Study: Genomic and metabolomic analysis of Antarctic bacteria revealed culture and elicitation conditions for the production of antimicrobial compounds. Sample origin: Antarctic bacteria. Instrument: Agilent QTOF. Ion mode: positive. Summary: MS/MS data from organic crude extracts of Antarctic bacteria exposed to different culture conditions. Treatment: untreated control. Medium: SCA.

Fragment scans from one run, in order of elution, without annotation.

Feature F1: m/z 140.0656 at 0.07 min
       M/Z      Abund
---------------------
   56.0457        144
   56.9407        130
   68.0469        256
   72.9373         83
   81.0356        164
   81.0541        183
   81.9963        126
   82.0635         51
   84.9279         50
   92.0465         89
   96.0786        999
   96.9238        165
  112.8926        101
  122.0629        129
  140.0666        572

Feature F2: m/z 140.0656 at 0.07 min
       M/Z      Abund
---------------------
   55.0194        340
   55.9329        316
   57.9330        668
   58.0623        445
   60.9878        902
   65.0398        361
   67.9331        338
   72.9378        368
   95.9179        295
  114.0367        999

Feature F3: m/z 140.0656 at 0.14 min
       M/Z      Abund
---------------------
   52.9984         40
   75.0010         23
   81.0539         40
   83.9323         37
   85.0608         50
   96.0776        560
   97.0804         89
  112.0759         44
  113.9631         43
  140.0677        999

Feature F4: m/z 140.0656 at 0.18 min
       M/Z      Abund
---------------------
   53.0015         60
   56.0492         41
   70.9579         40
   80.9980         38
   83.9701         54
   95.0871         47
   96.0780        672
   96.9228         52
   97.0786         56
  113.9655         39
  140.0677        999

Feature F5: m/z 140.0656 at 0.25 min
       M/Z      Abund
---------------------
   52.9994         82
   74.0948         46
   82.0595         34
   83.9273         19
   85.9718         67
   96.0779        402
   96.9253         38
   97.0819         23
   98.9195         24
  113.9624         23
  140.0675        999

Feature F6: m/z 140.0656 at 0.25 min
       M/Z      Abund
---------------------
   52.9983         63
   56.9406         56
   57.0689        235
   70.0611        225
   72.9367        104
   80.0521         43
   82.0642        411
   90.0456        104
   95.0644        229
   96.0777        999
   96.9266        208
   97.0784        274
   98.9406        455
  100.8954        102
  122.9531        117
  140.0649        406

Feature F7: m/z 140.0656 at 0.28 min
       M/Z      Abund
---------------------
   52.9987         40
   55.9313         29
   70.9393         26
   70.9554         37
   74.0915         34
   80.9934         32
   82.1064         42
   86.9495         22
   86.9738         23
   96.0791        309
   97.0839         35
   97.9208         41
   98.0808         18
   98.9354         14
  100.0356         33
  140.0685        999

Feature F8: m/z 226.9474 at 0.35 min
       M/Z      Abund
---------------------
   90.9758        999
   91.9332         78
  158.9625        243

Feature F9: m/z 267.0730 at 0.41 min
       M/Z      Abund
---------------------
  112.0413         23
  203.0762        204
  204.0812         24
  205.0863          9
  216.1655         10
  223.1745          9
  224.0447         15
  267.0764        999

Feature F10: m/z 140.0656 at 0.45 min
       M/Z      Abund
---------------------
   72.0442         48
   96.0790        348
   97.0817        210
   98.0604         30
   98.9179         29
  114.9468         27
  122.9594         34
  140.0673        999

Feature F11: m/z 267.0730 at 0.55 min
       M/Z      Abund
---------------------
   86.9849         90
  176.0567         42
  203.0775        999
  204.0883         96
  205.0775        186
  225.0275        738
  250.1070         65

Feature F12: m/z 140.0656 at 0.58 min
       M/Z      Abund
---------------------
   52.9986         24
   53.9368         24
   55.9345         19
   81.0536         22
   82.0606         22
   82.9995         40
   83.9300         19
   96.0777        298
   96.9268         41
   97.0784         31
   97.9677         20
  100.9295         17
  113.0588         14
  113.9588         12
  114.9722         18
  122.9485         53
  140.0678        999

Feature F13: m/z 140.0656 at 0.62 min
       M/Z      Abund
---------------------
   53.0010         51
   55.9334         55
   57.9336         32
   70.9593         10
   80.9932         71
   81.0571         37
   86.9504         18
   96.0778        251
   96.9253         42
   97.0255         53
   97.0776         78
   97.9232         10
   97.9663         40
  100.9293         25
  111.8916         30
  111.9649         17
  113.0426         13
  115.0510         18
  120.0247         39
  121.9509         26
  122.9475         29
  124.0714         37
  140.0670        999

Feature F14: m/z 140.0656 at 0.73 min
       M/Z      Abund
---------------------
   51.9428        474
   52.9987        222
   56.9641         96
   68.9796         87
   81.0546        422
   83.0147        292
   83.9277         68
   85.0393        256
   86.0358        208
   96.0796        999
   97.0813        149
  112.0224        235
  113.1047        114
  115.0535        308
  122.9420        259

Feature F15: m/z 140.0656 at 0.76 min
       M/Z      Abund
---------------------
   53.0004        186
   55.0531         48
   56.9329        110
   67.9324         78
   74.0938        168
   80.9918         82
   84.9567         55
   95.0844         42
   96.0784        999
   96.9231         46
   97.0819        134
  100.0317         40
  100.9642         50
  111.8883        104
  122.9136         50
  140.0662        277

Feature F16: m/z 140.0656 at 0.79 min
       M/Z      Abund
---------------------
   52.9982        456
   56.9397        118
   59.0732        122
   59.9324        302
   71.0687        211
   75.0217        446
   81.0542        559
   84.0001        308
   96.0781        999
   97.0763        281
   99.0054        107
  102.0090        187
  111.8903        418
  116.0444         49
  122.9393        329
  140.0655        655

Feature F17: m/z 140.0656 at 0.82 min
       M/Z      Abund
---------------------
   52.9985         55
   71.0599         41
   83.9288         44
   96.0783        478
   97.0799         82
  114.9476         25
  140.0681        999

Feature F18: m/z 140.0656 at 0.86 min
       M/Z      Abund
---------------------
   52.9988        117
   55.0570         84
   55.9738         53
   82.0627        148
   83.9277         75
   86.0620         79
   96.0793        999
  102.8909         51
  113.9627         55
  114.0413         46
  117.0543         41
  125.0426        123

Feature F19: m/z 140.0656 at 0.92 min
       M/Z      Abund
---------------------
   52.9983         58
   74.0937         20
   77.0410         43
   82.0591         15
   84.9376         45
   85.9325         31
   96.0798        274
   96.9232         24
  140.0684        999

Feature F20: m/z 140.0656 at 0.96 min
       M/Z      Abund
---------------------
   55.0519         45
   56.9667        999
   57.9336        169
   68.0466        307

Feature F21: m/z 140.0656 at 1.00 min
       M/Z      Abund
---------------------
   53.0000         27
   69.0679         30
   70.0640        115
   74.0991         17
   80.9938         27
   96.0794        211
   97.0791         63
   97.9300         17
  112.0366         23
  115.0511         15
  124.1093         90
  125.1126         13
  130.9771         12
  140.0670        999

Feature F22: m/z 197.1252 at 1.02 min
       M/Z      Abund
---------------------
   72.0787        219
   73.0250        143
   84.9576        135
   97.9675         66
  105.0676         33
  151.0519        115
  152.1023         59
  165.0926         48
  169.1396        162
  181.0143         59
  181.1025         13
  197.1274        999

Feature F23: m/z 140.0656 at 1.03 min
       M/Z      Abund
---------------------
   52.9982        155
   69.0334        212
   72.9375         46
   80.0616        145
   82.0113         96
   89.0433        117
   96.0783        999
   96.9197         76
   97.0798        189
  100.0303        258

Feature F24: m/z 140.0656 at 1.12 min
       M/Z      Abund
---------------------
   52.9984         82
   53.9544         22
   81.0539         56
   96.0788        478
  109.0617         24
  112.8955         31
  115.0555         26
  140.0695        999

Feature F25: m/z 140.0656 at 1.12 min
       M/Z      Abund
---------------------
   53.0019        191
   81.0538        116
   86.9732         86
   90.0435         90
   96.0801        943
  100.0318         63
  115.0543        999
  116.0548        307
  117.0564         90
  128.0571        167
  140.0690        410

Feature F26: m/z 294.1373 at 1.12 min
       M/Z      Abund
---------------------
  133.0838         16
  140.0708         19
  196.1053         41
  207.1064          9
  231.2439          9
  232.0963         12
  237.1070         16
  238.1140          8
  276.1231         11
  278.0002         15
  281.0463         19
  294.1411        999

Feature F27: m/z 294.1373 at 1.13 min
       M/Z      Abund
---------------------
   59.0495        167
   60.0538        301
   84.9598        156
  106.0635        128
  109.0372        154
  110.0582         68
  123.1119        411
  180.0987         39
  187.0834         44
  202.0522         41
  208.0995        148
  209.9877         96
  210.1130         88
  210.9885         71
  221.1013        127
  233.1145        144
  236.7952         21
  237.0640        104
  237.1071        117
  238.1520        199
  238.9801        208
  250.1187        182
  251.9587        161
  277.0489         89
  278.0851         40
  279.1258        130
  294.1396        999

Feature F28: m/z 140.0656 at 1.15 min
       M/Z      Abund
---------------------
   52.9987         80
   55.9355         28
   68.0582         33
   68.9975         55
   80.9916         18
   83.0827         16
   83.9841         26
   96.0782        332
   97.0793         25
  112.0841         22
  115.0552         41
  124.0754         34
  124.1083         24
  125.0930         30
  140.0673        999

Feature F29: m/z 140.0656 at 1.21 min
       M/Z      Abund
---------------------
   52.9981         41
   80.9946         38
   81.0537         30
   96.0794        458
   97.0782         30
  100.1110         48
  140.0685        999

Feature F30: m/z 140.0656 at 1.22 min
       M/Z      Abund
---------------------
   52.9989         97
   74.0964         43
   80.9934         72
   81.0527        158
   83.0710        176
   96.0772        999
   97.0800        179
  113.0343        119
  140.0695        213
